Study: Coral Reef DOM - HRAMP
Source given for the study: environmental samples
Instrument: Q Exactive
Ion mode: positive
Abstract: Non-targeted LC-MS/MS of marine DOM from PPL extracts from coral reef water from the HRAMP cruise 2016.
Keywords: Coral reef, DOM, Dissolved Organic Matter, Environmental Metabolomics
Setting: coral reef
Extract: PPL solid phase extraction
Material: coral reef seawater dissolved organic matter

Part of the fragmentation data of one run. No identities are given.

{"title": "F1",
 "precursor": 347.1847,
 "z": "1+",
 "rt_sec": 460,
 "mz_array": [107.0854,119.0855,157.1013,171.1169,269.1519,283.1686,301.1790,311.1630,329.1743,347.1832],
 "intensity_array": [7,7,7,7,7,12,10,7,26,100]}

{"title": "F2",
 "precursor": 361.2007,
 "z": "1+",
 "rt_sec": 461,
 "mz_array": [107.0854,109.1011,111.0440,125.0962,131.0856,143.1066,159.0806,191.0709,343.1907,361.1989],
 "intensity_array": [24,17,100,22,16,16,18,16,27,94]}

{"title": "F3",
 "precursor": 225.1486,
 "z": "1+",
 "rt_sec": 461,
 "mz_array": [81.0337,83.0857,95.0492,121.1012,147.1167,163.1118,175.1118,193.1223,207.1381,225.1486],
 "intensity_array": [100,47,45,39,33,76,34,90,35,34]}

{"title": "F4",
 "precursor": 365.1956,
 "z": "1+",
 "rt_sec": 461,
 "mz_array": [219.1378,231.1746,259.1692,277.1790,283.1687,287.1625,301.1790,329.1737,347.1859,365.1933],
 "intensity_array": [28,47,39,75,29,28,33,34,51,100]}

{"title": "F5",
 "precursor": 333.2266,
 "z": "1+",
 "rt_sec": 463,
 "mz_array": [83.0857,101.0597,111.0441,129.0546,141.0909,147.0652,211.1327,215.1279,229.1433,315.2172],
 "intensity_array": [82,59,91,100,14,64,43,40,25,79]}

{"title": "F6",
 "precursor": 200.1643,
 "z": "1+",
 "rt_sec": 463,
 "mz_array": [81.0700,85.0649,95.0855,105.0698,119.0855,121.1011,123.1167,147.1168,165.1274,183.1379],
 "intensity_array": [100,54,97,13,14,12,18,62,46,23]}

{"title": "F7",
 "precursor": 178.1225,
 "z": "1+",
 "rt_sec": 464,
 "mz_array": [91.0542,119.0492,178.1226],
 "intensity_array": [12,43,100]}

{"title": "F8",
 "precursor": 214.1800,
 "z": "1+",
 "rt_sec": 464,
 "mz_array": [81.0701,91.0541,95.0856,105.0699,119.0854,147.1169,165.1277,182.1538,197.1539,214.1801],
 "intensity_array": [36,8,19,12,17,28,10,17,13,100]}

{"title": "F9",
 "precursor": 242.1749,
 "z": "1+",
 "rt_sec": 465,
 "mz_array": [81.0700,105.0698,119.0857,123.1167,147.1168,165.1275,175.1118,182.1539,193.1222,210.1489],
 "intensity_array": [32,19,15,26,100,63,22,54,40,36]}

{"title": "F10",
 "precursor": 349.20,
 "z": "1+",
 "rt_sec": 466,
 "mz_array": [107.0855,119.0860,133.1011,271.1689,285.1842,303.1946,313.1788,331.1526,331.1900,349.1995],
 "intensity_array": [15,14,12,13,22,17,24,14,57,100]}

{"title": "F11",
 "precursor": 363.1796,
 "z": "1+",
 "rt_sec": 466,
 "mz_array": [119.0854,149.0234,159.1171,271.1688,299.1634,317.1741,327.1587,327.1948,345.1686,363.1771],
 "intensity_array": [13,13,12,13,16,14,15,13,29,100]}

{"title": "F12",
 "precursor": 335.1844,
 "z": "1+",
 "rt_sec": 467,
 "mz_array": [95.0856,107.0857,159.1174,243.1384,271.1690,289.1794,299.2000,317.1742,317.2109,335.1828],
 "intensity_array": [15,10,11,12,15,12,17,15,21,100]}

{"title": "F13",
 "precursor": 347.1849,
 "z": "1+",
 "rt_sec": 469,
 "mz_array": [95.0854,159.1169,185.1318,269.1537,283.1697,301.1790,311.1638,329.1739,329.2105,347.1834],
 "intensity_array": [7,7,8,7,19,11,9,26,8,100]}

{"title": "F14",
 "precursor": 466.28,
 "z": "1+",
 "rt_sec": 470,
 "mz_array": [84.0445,102.0551,124.0758,125.0597,142.0864,222.1489,234.1494,430.2608,448.2695,466.2803],
 "intensity_array": [12,16,7,4,7,4,11,3,100,76]}

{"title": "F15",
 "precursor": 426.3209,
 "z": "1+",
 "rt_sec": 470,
 "mz_array": [88.0394,95.0854,107.0855,109.1011,137.0965,170.1175,348.2903,366.3014,408.3123,426.3214],
 "intensity_array": [10,10,11,7,11,7,8,10,10,100]}

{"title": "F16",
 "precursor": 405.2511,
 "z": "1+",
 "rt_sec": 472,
 "mz_array": [95.0854,105.0699,107.0854,133.1012,157.1008,174.1279,214.1202,341.1752,345.1694,387.2167],
 "intensity_array": [4,4,3,4,3,7,100,6,4,8]}

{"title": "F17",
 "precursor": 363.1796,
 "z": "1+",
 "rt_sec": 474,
 "mz_array": [107.0856,119.0856,133.1013,149.0231,271.1689,299.1630,327.1575,345.1685,345.2066,363.1772],
 "intensity_array": [13,11,11,15,12,18,11,27,12,100]}

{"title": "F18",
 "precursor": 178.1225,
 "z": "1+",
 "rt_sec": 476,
 "mz_array": [91.0542,119.0491,178.1225],
 "intensity_array": [12,42,100]}

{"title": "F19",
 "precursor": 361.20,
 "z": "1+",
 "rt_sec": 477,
 "mz_array": [93.0699,107.0853,119.0855,145.1012,157.1014,315.1571,325.1799,343.1527,343.1901,361.1986],
 "intensity_array": [7,8,7,7,8,6,6,7,7,100]}

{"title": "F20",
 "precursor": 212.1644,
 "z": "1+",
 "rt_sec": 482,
 "mz_array": [81.0700,93.0699,95.0855,107.0855,121.1012,135.1168,149.1325,159.1169,195.1378,212.1645],
 "intensity_array": [85,67,24,34,26,31,100,51,42,40]}

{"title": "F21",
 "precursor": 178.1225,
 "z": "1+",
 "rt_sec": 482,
 "mz_array": [91.0543,94.0652,119.0492,178.1226],
 "intensity_array": [13,2,43,100]}

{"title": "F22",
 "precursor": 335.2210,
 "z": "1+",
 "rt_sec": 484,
 "mz_array": [95.0856,109.1011,121.1011,157.1013,271.1683,299.2000,305.2116,317.1741,317.2111,335.2209],
 "intensity_array": [53,32,31,34,32,46,34,36,94,100]}

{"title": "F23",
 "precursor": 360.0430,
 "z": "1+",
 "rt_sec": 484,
 "mz_array": [81.0187,94.0263,108.0419,136.0370,151.0970,166.0843,179.0914,190.1205,205.1446,233.1385],
 "intensity_array": [28,42,32,20,25,10,11,18,17,100]}

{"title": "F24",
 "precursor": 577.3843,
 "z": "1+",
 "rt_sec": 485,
 "mz_array": [198.1490,318.3082,529.3644,541.3636,559.2993,559.3738,577.3801],
 "intensity_array": [6,3,5,13,5,100,47]}

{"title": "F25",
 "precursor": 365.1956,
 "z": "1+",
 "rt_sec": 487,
 "mz_array": [139.0751,147.1167,161.1323,195.1372,273.1844,291.1943,301.1788,319.1895,347.1855,365.1938],
 "intensity_array": [21,18,22,18,38,29,46,27,100,44]}

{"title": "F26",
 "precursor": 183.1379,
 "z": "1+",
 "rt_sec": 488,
 "mz_array": [81.0700,91.0542,93.0699,105.0699,107.0855,123.1168,125.0960,133.1011,151.1117,183.1379],
 "intensity_array": [5,6,100,7,5,7,77,55,22,5]}

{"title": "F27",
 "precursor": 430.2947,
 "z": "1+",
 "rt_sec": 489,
 "mz_array": [93.0102,93.0699,95.0073,95.0491,96.0808,107.0855,109.0647,112.0756,151.0521,430.2954],
 "intensity_array": [21,10,11,15,76,10,14,66,9,100]}

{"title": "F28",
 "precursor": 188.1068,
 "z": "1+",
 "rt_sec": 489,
 "mz_array": [118.0651,145.0886,160.1121,188.1068],
 "intensity_array": [11,9,100,10]}

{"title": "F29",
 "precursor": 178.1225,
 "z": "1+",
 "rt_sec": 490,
 "mz_array": [91.0542,119.0492,178.1226],
 "intensity_array": [13,45,100]}

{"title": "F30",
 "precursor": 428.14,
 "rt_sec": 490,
 "mz_array": [93.0102,151.0520,185.0129,203.0237,209.0942,227.0902,228.0921,243.0545,268.1230,411.1114],
 "intensity_array": [100,46,22,6,6,9,8,9,6,6]}

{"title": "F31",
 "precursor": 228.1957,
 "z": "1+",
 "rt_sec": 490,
 "mz_array": [81.0700,83.0856,95.0855,97.1012,109.1012,119.0855,133.1012,175.1481,193.1586,228.1962],
 "intensity_array": [43,38,100,28,67,18,22,72,33,14]}

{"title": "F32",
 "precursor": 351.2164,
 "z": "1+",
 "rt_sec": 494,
 "mz_array": [107.0856,133.1010,255.1739,267.1307,283.1682,287.1996,315.1956,333.1682,333.2057,351.2172],
 "intensity_array": [15,13,24,19,18,24,23,15,21,100]}

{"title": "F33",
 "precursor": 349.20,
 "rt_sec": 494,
 "mz_array": [107.0856,109.0649,119.0856,121.1013,159.1167,271.1689,285.1839,303.1941,331.1895,349.1991],
 "intensity_array": [13,9,11,9,9,12,20,12,28,100]}

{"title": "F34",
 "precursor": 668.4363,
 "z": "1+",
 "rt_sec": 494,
 "mz_array": [88.0393,107.0855,121.1013,137.0956,155.1066,167.1074,280.1902,298.2020,650.4282,668.4373],
 "intensity_array": [16,8,10,4,3,8,3,4,12,100]}

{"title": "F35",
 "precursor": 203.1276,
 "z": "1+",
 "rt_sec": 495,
 "mz_array": [83.0857,111.0441,111.0804,115.0754,129.0546,139.0753,143.0703,157.0860,161.0809,189.1121],
 "intensity_array": [85,100,65,73,43,35,75,38,58,70]}

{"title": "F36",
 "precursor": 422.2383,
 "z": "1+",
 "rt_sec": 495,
 "mz_array": [101.0597,111.0440,115.0752,129.0546,143.0703,169.0860,187.0965,201.1120,245.1382,387.2021],
 "intensity_array": [5,38,6,11,10,9,14,100,45,24]}

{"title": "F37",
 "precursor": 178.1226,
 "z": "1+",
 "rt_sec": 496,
 "mz_array": [91.0543,108.0809,119.0492,178.1226],
 "intensity_array": [12,1,42,100]}

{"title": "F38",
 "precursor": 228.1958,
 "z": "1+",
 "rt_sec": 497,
 "mz_array": [81.0700,83.0857,95.0855,97.1012,109.1012,119.0856,133.1011,175.1481,193.1587,228.1962],
 "intensity_array": [40,36,100,30,67,17,22,78,33,15]}

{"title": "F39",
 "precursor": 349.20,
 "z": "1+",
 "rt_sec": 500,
 "mz_array": [81.0699,105.0699,107.0853,173.1326,285.1850,303.1946,313.1793,331.1544,331.1900,349.1970],
 "intensity_array": [10,8,13,9,11,10,12,7,28,100]}

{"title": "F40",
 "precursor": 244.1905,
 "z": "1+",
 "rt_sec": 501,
 "mz_array": [81.0700,83.0856,93.0699,107.0855,149.1325,159.1168,166.1591,167.1431,184.1697,212.1645],
 "intensity_array": [6,8,6,5,27,6,19,13,5,100]}

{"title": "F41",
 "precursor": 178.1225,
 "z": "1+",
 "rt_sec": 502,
 "mz_array": [91.0542,119.0491,178.1226],
 "intensity_array": [13,42,100]}

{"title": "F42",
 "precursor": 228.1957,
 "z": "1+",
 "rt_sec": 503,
 "mz_array": [81.0700,83.0856,95.0855,97.1012,109.1012,119.0856,133.1009,175.1482,193.1586,228.1957],
 "intensity_array": [42,38,100,30,76,18,25,72,38,26]}

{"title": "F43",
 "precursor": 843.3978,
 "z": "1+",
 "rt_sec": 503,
 "mz_array": [169.0471,185.0410,317.0851,331.0993,403.2464,463.1417,549.3042,711.3544,809.2721,843.3983],
 "intensity_array": [2,4,6,16,6,21,3,9,2,100]}

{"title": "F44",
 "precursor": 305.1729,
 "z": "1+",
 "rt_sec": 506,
 "mz_array": [93.0700,107.0856,145.1014,159.1171,199.1476,245.1535,259.1692,287.1639,287.1997,305.1720],
 "intensity_array": [14,8,9,9,8,10,12,24,11,100]}

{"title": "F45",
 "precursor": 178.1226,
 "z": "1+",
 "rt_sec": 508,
 "mz_array": [91.0543,119.0492,178.1227],
 "intensity_array": [13,44,100]}

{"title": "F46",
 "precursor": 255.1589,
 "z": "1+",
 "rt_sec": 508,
 "mz_array": [95.0856,109.1013,125.0960,137.0963,139.0753,149.1326,151.1483,167.1434,195.1381,255.1589],
 "intensity_array": [5,14,5,7,11,10,9,8,100,11]}

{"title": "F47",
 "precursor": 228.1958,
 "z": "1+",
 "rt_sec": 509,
 "mz_array": [81.0701,83.0857,95.0857,119.0855,133.1015,135.1170,137.1325,161.1326,179.1432,196.1695],
 "intensity_array": [47,23,85,35,21,17,34,100,57,64]}

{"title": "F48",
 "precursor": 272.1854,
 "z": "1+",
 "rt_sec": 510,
 "mz_array": [93.0700,109.1012,137.0963,139.0758,149.1332,151.1479,167.1434,195.1380,241.2360,255.1591],
 "intensity_array": [4,8,4,5,5,6,4,100,16,70]}

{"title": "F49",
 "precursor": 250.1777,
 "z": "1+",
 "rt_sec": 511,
 "mz_array": [83.9771,119.0856,120.0891,148.1195,151.0710,204.1105,204.1465,232.1441,245.2207,250.1777],
 "intensity_array": [5,23,23,6,5,5,6,5,6,100]}

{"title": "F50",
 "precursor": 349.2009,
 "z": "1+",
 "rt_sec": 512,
 "mz_array": [107.0856,119.0857,127.0753,133.1011,271.1686,285.1841,303.1954,313.1788,331.1894,349.1993],
 "intensity_array": [8,13,8,12,16,20,12,19,31,100]}

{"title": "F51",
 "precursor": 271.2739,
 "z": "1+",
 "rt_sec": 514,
 "mz_array": [240.2324,254.2477,271.2742],
 "intensity_array": [100,13,36]}

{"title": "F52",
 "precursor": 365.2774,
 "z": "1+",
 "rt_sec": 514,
 "mz_array": [126.0526,127.0561,240.2323,241.2358,262.2145,263.2174,307.2711,308.2747,331.1913],
 "intensity_array": [62,15,11,41,16,60,12,100,5]}

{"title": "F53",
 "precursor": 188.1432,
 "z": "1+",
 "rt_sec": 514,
 "mz_array": [96.0889,118.0652,132.0807,144.0809,145.0885,146.0964,158.0966,159.1044,173.1200,188.1434],
 "intensity_array": [2,2,16,2,3,18,3,3,2,100]}

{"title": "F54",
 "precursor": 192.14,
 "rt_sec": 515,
 "mz_array": [91.0542,100.0755,119.0492,128.0193,133.0650,192.1383],
 "intensity_array": [3,6,93,12,8,100]}

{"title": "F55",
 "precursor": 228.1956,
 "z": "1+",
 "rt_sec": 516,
 "mz_array": [81.0701,83.0858,95.0856,119.0856,133.1012,161.1326,179.1427,196.1697,211.1695,228.1961],
 "intensity_array": [29,8,40,10,12,25,8,25,15,100]}

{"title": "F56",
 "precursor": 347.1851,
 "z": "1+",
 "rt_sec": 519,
 "mz_array": [121.1014,159.1171,201.1273,205.1216,221.1535,229.1226,245.1538,247.1333,329.1744,347.1843],
 "intensity_array": [13,31,15,12,11,14,10,21,14,100]}

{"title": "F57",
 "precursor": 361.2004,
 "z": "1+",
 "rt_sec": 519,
 "mz_array": [81.0699,107.0853,111.0441,125.0960,143.0851,157.1011,159.0804,325.1804,343.1896,361.1993],
 "intensity_array": [10,9,30,9,14,12,9,9,15,100]}

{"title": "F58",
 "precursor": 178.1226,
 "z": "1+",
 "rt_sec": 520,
 "mz_array": [88.0218,91.0543,119.0492,178.1227],
 "intensity_array": [1,13,43,100]}

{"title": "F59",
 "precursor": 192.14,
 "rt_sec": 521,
 "mz_array": [100.0756,119.0492,128.0193,133.0649,192.1383],
 "intensity_array": [5,99,14,10,100]}

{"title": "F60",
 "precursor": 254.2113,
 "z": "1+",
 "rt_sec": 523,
 "mz_array": [100.1121,153.1276,177.1633,179.1430,191.1791,201.1636,209.1904,219.1746,237.1851,254.2114],
 "intensity_array": [5,4,16,63,9,15,18,27,100,30]}
